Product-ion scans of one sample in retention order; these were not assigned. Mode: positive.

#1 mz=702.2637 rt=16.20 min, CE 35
m/z	relative abundance [%]
371.1309	80
378.0779	25
526.2100	26
536.2864	100
568.0208	24
609.7029	49
656.8044	28
657.7782	24
683.4235	68

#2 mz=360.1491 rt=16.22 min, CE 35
m/z	relative abundance [%]
127.0033	3
144.9570	5
163.0493	4
180.0148	6
198.0719	5
259.0392	5
276.8857	8
288.9054	17
306.8419	15
324.2526	17
324.9721	100
341.4015	3
342.2742	14
343.0024	66

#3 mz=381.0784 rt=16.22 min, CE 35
m/z	relative abundance [%]
200.9556	11
218.9760	18
247.0373	7
265.0627	2
274.9443	12
277.1138	3
319.1268	10
334.8635	3
336.0794	21
337.1885	31
345.1411	11
362.9918	100

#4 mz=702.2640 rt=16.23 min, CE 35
m/z	relative abundance [%]
394.0931	33
420.2719	11
494.0129	12
511.3326	46
522.0334	87
526.3638	26
568.0471	35
589.9174	37
605.2435	100
665.9442	46

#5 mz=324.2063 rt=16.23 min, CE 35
m/z	relative abundance [%]
195.0901	3
212.1715	3
268.1795	100

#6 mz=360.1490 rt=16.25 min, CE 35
m/z	relative abundance [%]
127.0267	5
162.9983	5
180.0542	6
198.1354	3
259.0155	4
288.3493	3
289.0601	16
306.8171	13
323.7768	7
324.8506	100
341.4017	3
342.2571	15
343.0064	62

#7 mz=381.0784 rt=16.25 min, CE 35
m/z	relative abundance [%]
201.0367	16
219.0383	17
247.1495	3
274.9442	10
276.9587	2
290.9449	5
319.0503	8
336.0003	62
337.0528	29
345.1062	14
362.9702	100

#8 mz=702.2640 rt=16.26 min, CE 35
m/z	relative abundance [%]
346.3325	20
467.3447	49
495.4713	100
498.3880	71
535.1164	40
536.3451	18
568.2328	68
587.3568	35
591.8298	75
647.1981	79

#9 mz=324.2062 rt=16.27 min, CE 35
m/z	relative abundance [%]
195.0780	3
212.1324	3
268.1848	100

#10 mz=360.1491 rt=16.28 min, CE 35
m/z	relative abundance [%]
127.0032	5
144.9810	4
162.8922	5
179.9929	5
198.1451	7
258.8396	5
276.9545	4
289.0097	15
306.3233	4
307.0446	10
324.0871	13
324.8657	100
342.0550	11
342.9578	67

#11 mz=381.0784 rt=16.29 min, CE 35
m/z	relative abundance [%]
201.0235	15
219.0393	14
275.1022	13
290.8709	4
318.9935	7
335.9998	31
337.0709	24
345.0493	11
362.9379	100

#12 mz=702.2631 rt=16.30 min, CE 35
m/z	relative abundance [%]
452.0105	74
525.3690	100
530.6390	71
568.0226	54
656.2038	61

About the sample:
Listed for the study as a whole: Petroselinum crispum, blank sample
Acquired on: LTQ-FT (Thermo Fisher Scientific)
Sample: treatment: cultivation shelf grown, 34S labeled; cultivar: Paramount; tissue: root; organism: Petroselinum crispum
Data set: LC-MS analysis of parsley
Repository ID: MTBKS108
